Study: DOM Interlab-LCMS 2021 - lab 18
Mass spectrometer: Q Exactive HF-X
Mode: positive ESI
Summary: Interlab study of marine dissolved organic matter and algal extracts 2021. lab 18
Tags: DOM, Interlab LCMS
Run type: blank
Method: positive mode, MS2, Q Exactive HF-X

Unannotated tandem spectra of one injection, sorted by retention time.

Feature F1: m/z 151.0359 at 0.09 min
INTENSE: 149.0235
MODERATE: 128.0196
FAINT: 89.0603, 93.0705, 100.0249, 105.0038, 107.0860, 110.0091, 111.0445, 111.9688, 121.0288, 122.0321, 129.0200, 149.0599

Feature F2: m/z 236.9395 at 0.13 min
INTENSE: 159.0653
MODERATE: 213.9229
FAINT: 55.9352, 57.0342, 57.0706, 73.0290, 90.9772, 160.0687, 169.9330, 175.0966, 179.1071, 183.9122, 195.9123, 201.9232, 235.1692, 236.9387

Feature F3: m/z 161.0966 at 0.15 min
INTENSE: 113.9640
MODERATE: 131.9744, 141.9587
FAINT: 56.9430, 57.0342, 72.9378, 84.9603, 90.9483, 97.9693, 105.0339, 114.9567, 115.9645, 116.9722, 117.9800, 130.9666, 132.9671, 133.0649, 138.0342, 139.9823, 159.0653, 161.0962

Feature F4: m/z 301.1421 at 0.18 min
INTENSE: 301.1411
MODERATE: 206.8878
FAINT: 84.9603, 89.0602, 178.8926, 190.8730, 195.8959, 197.8911, 207.8758, 208.8833, 215.9015, 220.8842, 224.8985, 231.8991, 233.8748, 235.8702, 236.8782, 236.9190, 237.9084, 238.8773, 248.8795, 251.8854, 253.8808, 255.8801, 256.8828, 258.8633, 259.8944, 274.9030, 276.8752, 276.8971, 278.8724, 278.8978, 283.1747, 284.8940, 294.8846, 299.1100

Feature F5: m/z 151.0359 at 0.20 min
INTENSE: 149.0235
MODERATE: 128.0195
FAINT: 65.0393, 89.0603, 100.0249, 105.0038, 107.0860, 110.0091, 111.0444, 111.9687, 121.0288, 122.0196, 122.0321, 129.0200, 130.9666, 148.9773, 149.0597

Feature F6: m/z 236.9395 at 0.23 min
INTENSE: 159.0654, 213.9230
MODERATE: 183.9125, 235.1696
FAINT: 55.9352, 57.0343, 57.0707, 84.9604, 87.0447, 90.9773, 99.0446, 132.9043, 134.9040, 160.0689, 169.9331, 179.1069, 185.9281, 195.9125, 201.9230, 203.9388, 207.8758, 210.0070, 212.9151, 214.9149, 214.9235, 231.9330, 235.1326, 236.9386

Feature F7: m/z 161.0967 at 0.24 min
INTENSE: 113.9641
MODERATE: 131.9744
FAINT: 56.9430, 57.0343, 72.9378, 84.9603, 90.9483, 97.9693, 102.9707, 105.0340, 114.9567, 115.9645, 116.9722, 117.9800, 130.9667, 133.0649, 138.0343, 139.9823, 141.9588, 159.0654, 161.0962

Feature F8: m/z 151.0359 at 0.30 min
INTENSE: 149.0235
MODERATE: 128.0195
FAINT: 65.0393, 89.0603, 100.0249, 105.0038, 107.0860, 110.0091, 111.0445, 111.9688, 121.0288, 122.0196, 122.0321, 129.0199, 130.9667, 148.9774, 149.0598

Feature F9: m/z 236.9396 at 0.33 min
INTENSE: 159.0654
MODERATE: 213.9230
FAINT: 55.9352, 57.0343, 73.0291, 90.9772, 117.0551, 160.0688, 169.9333, 179.1066, 183.9124, 185.9281, 195.9116, 201.9229, 231.9335, 235.1330, 235.1696, 236.9390

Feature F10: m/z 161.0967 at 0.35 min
INTENSE: 113.9641
MODERATE: 131.9745, 141.9588
FAINT: 56.9430, 57.0343, 72.9378, 84.9603, 90.9483, 97.9693, 105.0340, 114.9568, 115.9646, 116.9723, 117.9801, 130.9666, 133.0650, 138.0344, 139.9823, 159.0654, 161.0962

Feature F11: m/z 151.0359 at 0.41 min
INTENSE: 149.0235
MODERATE: 128.0195
FAINT: 89.0603, 100.0248, 105.0038, 107.0860, 110.0091, 111.0444, 111.9687, 121.0287, 122.0196, 122.0321, 129.0200, 130.9666, 146.0300, 148.9773, 149.0597

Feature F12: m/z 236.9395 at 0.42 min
INTENSE: 159.0653
MODERATE: 213.9230
FAINT: 55.9352, 57.0343, 57.0707, 90.9772, 117.0549, 160.0686, 169.9330, 179.1069, 183.9124, 185.9281, 195.9128, 201.9230, 203.9384, 214.9234, 231.9325, 235.1325, 235.1695, 236.9390

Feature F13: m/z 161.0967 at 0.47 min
INTENSE: 113.9641
MODERATE: 131.9745
FAINT: 56.9430, 57.0343, 72.9378, 84.9604, 90.9483, 97.9693, 102.9708, 105.0340, 114.9568, 116.9723, 117.9801, 130.9667, 133.0650, 138.0343, 139.9823, 141.9588, 159.0655, 161.0963

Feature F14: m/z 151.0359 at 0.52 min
INTENSE: 149.0236
MODERATE: 128.0196
FAINT: 65.0393, 89.0603, 100.0249, 105.0038, 107.0860, 110.0091, 111.0445, 111.9688, 121.0288, 122.0196, 122.0321, 129.0200, 130.9667, 148.9774, 149.0599

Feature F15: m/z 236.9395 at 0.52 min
INTENSE: 159.0654
MODERATE: 183.9124, 213.9230, 235.1694
FAINT: 55.9351, 57.0343, 90.9772, 117.0548, 134.9037, 160.0688, 169.9331, 177.0551, 179.1070, 185.9281, 195.9125, 201.9228, 212.9645, 214.9148, 231.9328, 235.1319, 236.9388

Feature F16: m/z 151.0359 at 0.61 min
INTENSE: 149.0235
MODERATE: 128.0195
FAINT: 65.0393, 89.0603, 100.0249, 105.0038, 107.0860, 110.0091, 111.0445, 111.9688, 121.0288, 122.0196, 122.0321, 129.0200, 130.9667, 148.9774, 149.0597

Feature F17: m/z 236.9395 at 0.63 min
INTENSE: 159.0654
MODERATE: 183.9124, 213.9231, 235.1693
FAINT: 55.9352, 57.0342, 57.0707, 73.0291, 90.9773, 117.0549, 132.9042, 134.9041, 160.0686, 169.9329, 179.1067, 185.9283, 195.9125, 201.9230, 203.9384, 212.9153, 212.9639, 214.9147, 214.9239, 219.8980, 231.9337, 236.9388

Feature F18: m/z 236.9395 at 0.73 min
INTENSE: 159.0653
MODERATE: 213.9229, 235.1693
FAINT: 55.9352, 57.0343, 73.0291, 90.9772, 117.0550, 160.0687, 169.9331, 179.1070, 183.9124, 185.9280, 195.9124, 201.9228, 203.9389, 212.9151, 212.9644, 214.9148, 214.9235, 231.9332, 235.1326, 236.9387

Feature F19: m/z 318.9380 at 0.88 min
INTENSE: 90.9772, 184.8891
MODERATE: 204.9571, 252.8762
FAINT: 62.0642, 70.0156, 70.0796, 89.1053, 156.9482, 182.8949, 205.9579, 209.2288, 211.1865, 215.8519, 221.9208, 249.9151, 250.9365, 277.1041, 300.0485, 301.1409, 317.1006, 317.1170, 317.1394, 317.1723, 317.1910, 317.2095

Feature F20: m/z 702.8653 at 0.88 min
INTENSE: 226.9516
MODERATE: 90.9772, 158.9642, 362.9264
FAINT: 227.9551, 294.9391, 430.9139

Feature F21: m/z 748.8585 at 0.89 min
INTENSE: 90.9772, 158.9641, 226.9515
MODERATE: 272.9444, 408.9196
FAINT: 204.9570, 208.9459, 227.9548, 273.9459, 274.9412, 288.9221, 294.9386, 340.9319, 341.9330, 362.9263, 409.9216, 410.9178, 430.9149

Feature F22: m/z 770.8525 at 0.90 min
INTENSE: 226.9516
MODERATE: 90.9772, 158.9642, 362.9264, 430.9139
FAINT: 227.9548, 294.9387

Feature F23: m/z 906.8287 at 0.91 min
INTENSE: 80.9485, 254.8237, 256.8207
MODERATE: 82.9454, 196.8651, 198.8622, 258.8180, 314.7791, 372.7373, 488.6549
FAINT: 96.9224, 138.9067, 140.9035, 151.9629, 200.8593, 260.8150, 273.7509, 312.7814, 316.7761, 318.7737, 319.9649, 370.7415, 374.7350, 376.7310, 401.9768, 430.6983, 432.6933, 436.6865, 490.6519, 548.6087, 606.5695, 614.5634

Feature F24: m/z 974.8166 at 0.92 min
INTENSE: 80.9485
MODERATE: 82.9456, 96.9222, 196.8649, 198.8619, 254.8239, 256.8208, 258.8176
FAINT: 90.0775, 98.9199, 101.9005, 138.9064, 140.9041, 156.9896, 199.8724, 200.8597, 204.0052, 242.8123, 260.8146, 283.1090, 290.7877, 300.7708, 306.7672, 308.7624, 312.7836, 314.7798, 366.7195, 372.7374, 374.7377, 430.6968, 432.6933, 448.6668, 480.7819, 492.6545, 550.6081, 678.8533

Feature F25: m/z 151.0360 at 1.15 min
INTENSE: 149.0235
MODERATE: 128.0195
FAINT: 89.0603, 100.0249, 105.0038, 107.0860, 110.0091, 111.9687, 121.0287, 122.0321, 129.0199, 149.0598

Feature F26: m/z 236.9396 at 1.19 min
INTENSE: 159.0654
MODERATE: 113.9641, 213.9229, 235.1695
FAINT: 55.9352, 57.0343, 57.0707, 73.0291, 90.9772, 115.9644, 117.0549, 131.9744, 132.9043, 134.9040, 154.9322, 160.0688, 172.9433, 177.0907, 179.1067, 183.9126, 185.9279, 193.9304, 195.9125, 195.9590, 201.9227, 212.9155, 212.9648, 213.9695, 236.9384

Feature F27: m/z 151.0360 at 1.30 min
INTENSE: 149.0235
MODERATE: 128.0195
FAINT: 65.0393, 89.0603, 100.0249, 105.0038, 107.0860, 110.0091, 111.0445, 111.9688, 121.0288, 122.0196, 122.0321, 129.0200, 130.9667, 148.9774, 149.0599

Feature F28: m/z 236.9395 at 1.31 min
INTENSE: 159.0653
MODERATE: 183.9123, 213.9230, 235.1695
FAINT: 55.9352, 57.0343, 57.0707, 73.0291, 90.9773, 113.9641, 115.9644, 117.0550, 134.9040, 154.9324, 160.0687, 172.9428, 179.1069, 185.9282, 195.9123, 195.9590, 201.9230, 210.0092, 211.9301, 212.9150, 212.9648, 214.9148, 214.9241, 231.9333, 236.9388

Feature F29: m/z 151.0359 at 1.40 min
INTENSE: 149.0235
MODERATE: 128.0195
FAINT: 65.0393, 89.0603, 93.0705, 100.0249, 105.0037, 107.0860, 110.0091, 111.0444, 111.9687, 121.0287, 122.0196, 122.0321, 129.0200, 130.9666, 148.9773, 149.0598

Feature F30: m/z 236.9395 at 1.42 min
INTENSE: 159.0653
MODERATE: 213.9230
FAINT: 55.9352, 57.0343, 87.0446, 90.9773, 113.9641, 115.9644, 117.0550, 131.9743, 134.9038, 160.0687, 169.9330, 172.9427, 179.1072, 183.9123, 195.9122, 195.9586, 201.9231, 203.9386, 210.0078, 212.9152, 214.9147, 231.9333, 235.1327, 235.1694, 236.9384

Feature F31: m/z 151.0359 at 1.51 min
INTENSE: 149.0235
MODERATE: 128.0196
FAINT: 65.0393, 89.0603, 100.0249, 105.0038, 107.0860, 110.0091, 111.9688, 121.0288, 122.0196, 122.0321, 129.0200, 130.9667, 148.9774, 149.0599

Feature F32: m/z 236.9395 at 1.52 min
INTENSE: 159.0653
MODERATE: 213.9230, 235.1694
FAINT: 55.9352, 57.0343, 84.9603, 87.0446, 90.9773, 113.9640, 115.9644, 117.0549, 134.9040, 160.0687, 169.9332, 172.9431, 179.1068, 183.9125, 185.9281, 195.9124, 195.9593, 201.9227, 203.9386, 212.9151, 212.9648, 231.9335, 235.1320, 236.9389

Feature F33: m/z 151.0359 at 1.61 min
INTENSE: 149.0235
MODERATE: 128.0195
FAINT: 89.0603, 100.0249, 105.0038, 107.0860, 110.0091, 111.9688, 121.0288, 122.0196, 122.0321, 129.0199, 130.9666, 148.9774, 149.0599

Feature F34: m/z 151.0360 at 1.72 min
INTENSE: 149.0235
MODERATE: 128.0196
FAINT: 65.0393, 82.0145, 89.0603, 100.0249, 105.0038, 107.0860, 110.0091, 111.9688, 121.0288, 122.0321, 130.9666, 149.0600

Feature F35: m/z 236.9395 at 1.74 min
INTENSE: 159.0654
MODERATE: 213.9231, 235.1694
FAINT: 55.9352, 57.0343, 87.0447, 90.9773, 113.9641, 117.0550, 134.9040, 160.0687, 169.9331, 179.1073, 183.9124, 185.9283, 195.9124, 201.9228, 236.9386

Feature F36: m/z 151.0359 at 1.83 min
INTENSE: 149.0235
MODERATE: 128.0195
FAINT: 65.0393, 89.0603, 100.0249, 105.0038, 107.0860, 110.0091, 111.9687, 121.0287, 122.0196, 122.0321, 129.0200, 130.9666, 148.9773, 149.0598

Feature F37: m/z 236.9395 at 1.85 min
INTENSE: 159.0654
MODERATE: 213.9231, 235.1694
FAINT: 55.9352, 57.0343, 57.0707, 73.0290, 90.9772, 113.9641, 117.0549, 134.9041, 160.0687, 179.1067, 183.9123, 185.9281, 193.9301, 195.9122, 201.9233, 212.9155, 212.9646, 214.9234, 231.9333, 236.9387

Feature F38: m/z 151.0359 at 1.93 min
INTENSE: 149.0235
MODERATE: 128.0196
FAINT: 65.0393, 89.0603, 100.0249, 105.0038, 107.0860, 110.0091, 111.0445, 111.9688, 121.0288, 122.0196, 122.0321, 129.0200, 130.9667, 148.9774, 149.0598

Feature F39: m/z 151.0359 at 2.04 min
INTENSE: 149.0236
MODERATE: 128.0196
FAINT: 65.0393, 89.0604, 100.0249, 105.0038, 107.0860, 110.0091, 111.0445, 111.9688, 121.0288, 122.0196, 122.0321, 129.0200, 130.9667, 149.0599

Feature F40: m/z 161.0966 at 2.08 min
INTENSE: 113.9641
MODERATE: 131.9745, 161.0963
FAINT: 56.9430, 57.0343, 72.9378, 84.9604, 90.9483, 97.9693, 102.9708, 105.0340, 117.9801, 130.9666, 133.0650, 138.0344, 139.9823, 141.9588, 143.9970, 159.0654
